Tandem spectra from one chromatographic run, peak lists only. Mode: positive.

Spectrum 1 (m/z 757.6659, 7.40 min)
<pre>
264.2682 <18>
265.2717 <14>
558.5587 <3>
559.5634 <14>
576.5706 <10>
577.5738 <47>
595.5854 <8>
739.6254 <100>
</pre>

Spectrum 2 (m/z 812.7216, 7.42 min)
<pre>
124.9997 <5>
184.0728 <100>
185.0757 <36>
794.6600 <19>
810.0753 <10>
</pre>

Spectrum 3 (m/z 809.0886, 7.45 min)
<pre>
262.2514 <5>
264.2678 <28>
610.5883 <16>
628.6002 <49>
629.6013 <10>
646.6084 <7>
790.6533 <100>
791.6559 <27>
</pre>

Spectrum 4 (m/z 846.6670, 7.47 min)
<pre>
184.0729 <10>
661.6094 <21>
788.6140 <100>
</pre>

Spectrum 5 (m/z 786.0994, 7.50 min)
<pre>
184.0727 <100>
264.2665 <4>
588.5679 <10>
605.6002 <3>
606.5806 <13>
767.6458 <12>
768.6299 <48>
</pre>

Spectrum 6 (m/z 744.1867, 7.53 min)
<pre>
184.0727 <30>
339.2923 <9>
340.2930 <15>
353.3186 <4>
354.3048 <8>
404.2860 <5>
405.2988 <4>
602.5466 <13>
603.5342 <100>
</pre>

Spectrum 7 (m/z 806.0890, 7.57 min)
<pre>
184.0730 <100>
294.3159 <5>
295.3211 <5>
392.2906 <29>
393.2931 <21>
413.3057 <54>
414.3103 <60>
415.3050 <6>
417.3293 <8>
664.5725 <33>
665.5758 <11>
747.5968 <5>
747.6241 <6>
788.6197 <7>
</pre>

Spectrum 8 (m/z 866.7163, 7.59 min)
<pre>
59.0634 <9>
184.0738 <40>
185.0763 <9>
186.0789 <6>
262.0510 <13>
264.2671 <7>
610.5901 <7>
628.6012 <36>
646.6065 <6>
681.5799 <61>
790.6531 <100>
808.6725 <32>
</pre>

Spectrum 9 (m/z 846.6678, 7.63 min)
<pre>
184.0739 <10>
661.6129 <62>
788.6162 <100>
</pre>

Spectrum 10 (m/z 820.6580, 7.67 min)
<pre>
184.0726 <7>
623.6017 <2>
635.5880 <4>
640.6268 <2>
641.6279 <6>
761.5672 <2>
762.5901 <47>
785.6553 <3>
803.6746 <10>
820.6479 <100>
</pre>

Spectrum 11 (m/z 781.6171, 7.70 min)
<pre>
307.2986 <3>
308.3031 <3>
389.3047 <87>
390.3082 <100>
392.2919 <53>
393.2950 <42>
417.3362 <4>
418.3379 <5>
512.3127 <6>
513.3170 <9>
639.5686 <5>
640.5725 <61>
763.5740 <9>
779.1047 <4>
</pre>

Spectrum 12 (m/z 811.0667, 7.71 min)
<pre>
184.0722 <3>
284.2939 <6>
612.6040 <5>
630.6160 <76>
631.6220 <3>
648.6270 <100>
649.6321 <7>
792.6682 <6>
</pre>

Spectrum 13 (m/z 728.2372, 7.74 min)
<pre>
337.2717 <3>
339.2881 <100>
390.2767 <50>
462.2990 <9>
587.5395 <32>
</pre>

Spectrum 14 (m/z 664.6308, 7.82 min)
<pre>
252.2684 <4>
264.2671 <21>
440.1937 <3>
495.2689 <4>
496.2647 <10>
551.3284 <5>
552.3312 <7>
608.3878 <13>
616.5853 <5>
628.5973 <24>
646.6117 <100>
647.5547 <4>
664.6233 <39>
</pre>

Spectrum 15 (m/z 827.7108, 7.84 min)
<pre>
184.0735 <3>
264.2682 <6>
617.6047 <5>
628.6010 <5>
629.6060 <28>
646.6127 <5>
647.6155 <35>
665.6226 <5>
792.6669 <6>
809.6670 <100>
810.6812 <4>
</pre>

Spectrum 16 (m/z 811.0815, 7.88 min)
<pre>
252.2682 <5>
264.2676 <29>
282.2786 <6>
600.6060 <5>
612.6053 <30>
614.6215 <6>
630.6154 <77>
631.6219 <7>
648.6273 <12>
792.6669 <100>
793.6711 <16>
</pre>

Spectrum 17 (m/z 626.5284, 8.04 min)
<pre>
268.2951 <10>
284.2855 <9>
285.2945 <8>
295.2391 <11>
342.3601 <8>
353.2692 <41>
355.2866 <67>
534.6085 <8>
549.4874 <27>
590.6079 <9>
607.6414 <9>
608.6236 <100>
608.6562 <22>
609.5091 <15>
</pre>

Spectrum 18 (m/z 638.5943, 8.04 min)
<pre>
339.2895 <100>
603.5333 <87>
621.5434 <11>
</pre>

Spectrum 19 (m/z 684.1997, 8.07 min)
<pre>
207.0298 <2>
221.0856 <4>
266.9980 <2>
281.0499 <3>
295.0964 <1>
341.0176 <15>
355.0688 <8>
371.1094 <1>
400.9825 <2>
429.0859 <23>
684.1992 <100>
</pre>

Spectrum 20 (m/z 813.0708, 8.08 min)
<pre>
184.0733 <6>
266.2841 <3>
284.2952 <8>
302.3055 <3>
614.6208 <6>
632.6307 <60>
633.6371 <4>
650.6415 <100>
651.6497 <8>
794.6772 <13>
</pre>

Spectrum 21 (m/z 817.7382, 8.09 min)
<pre>
124.9996 <6>
184.0728 <100>
185.0753 <44>
186.0771 <10>
815.0480 <16>
</pre>

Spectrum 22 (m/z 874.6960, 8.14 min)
<pre>
184.0735 <9>
689.6431 <34>
816.6478 <100>
</pre>

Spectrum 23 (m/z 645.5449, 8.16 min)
<pre>
203.1818 <2>
245.2288 <2>
259.2450 <1>
264.2673 <5>
265.2684 <4>
269.2260 <3>
279.2870 <1>
287.2336 <9>
341.3062 <15>
361.2766 <2>
627.5305 <6>
627.6129 <2>
627.6507 <1>
645.5375 <100>
</pre>

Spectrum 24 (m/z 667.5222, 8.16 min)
<pre>
264.2680 <7>
265.2647 <2>
631.6143 <11>
649.6299 <62>
667.5214 <100>
</pre>

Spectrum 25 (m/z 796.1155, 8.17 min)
<pre>
184.0804 <31>
262.2465 <19>
264.2633 <14>
265.2722 <38>
362.2761 <77>
378.2869 <11>
407.3690 <12>
615.6302 <100>
616.6006 <29>
633.6072 <43>
633.6321 <14>
655.5725 <44>
701.2798 <15>
780.6446 <48>
</pre>

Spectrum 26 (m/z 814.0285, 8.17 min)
<pre>
125.0000 <3>
184.0731 <100>
632.6318 <6>
633.6359 <30>
650.6472 <8>
651.6469 <48>
795.6770 <13>
811.0845 <4>
</pre>

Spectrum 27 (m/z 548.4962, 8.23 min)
<pre>
107.0505 <14>
149.0587 <34>
163.1098 <8>
167.0707 <21>
205.1252 <4>
419.3530 <77>
419.3923 <3>
475.4128 <100>
531.4778 <19>
548.5033 <76>
</pre>

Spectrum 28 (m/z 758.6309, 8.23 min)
<pre>
184.0730 <9>
294.3159 <4>
307.2969 <4>
339.2892 <47>
364.2595 <9>
367.3206 <100>
369.3349 <17>
390.2764 <7>
392.2906 <53>
395.3476 <22>
420.3222 <27>
490.3284 <8>
617.5844 <59>
740.5889 <7>
</pre>

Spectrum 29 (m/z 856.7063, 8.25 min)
<pre>
184.0737 <3>
339.2902 <3>
395.3506 <4>
657.6358 <4>
658.6371 <14>
659.5958 <13>
675.6445 <5>
676.6464 <18>
677.6027 <5>
694.6665 <3>
780.6683 <4>
796.5540 <4>
838.7012 <67>
856.7028 <100>
</pre>

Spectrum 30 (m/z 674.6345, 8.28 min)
<pre>
252.2717 <1>
264.2696 <14>
282.2805 <2>
290.2841 <7>
291.2640 <1>
292.3003 <6>
295.2314 <1>
639.5887 <1>
644.6383 <11>
656.6014 <3>
656.6403 <19>
657.4917 <2>
657.5490 <3>
674.6376 <100>
</pre>

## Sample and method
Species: Mus musculus
Time: 24 weeks of age
Treatment: high-fat diet
Strain: C57BL/6
Material: sciatic nerve
Study: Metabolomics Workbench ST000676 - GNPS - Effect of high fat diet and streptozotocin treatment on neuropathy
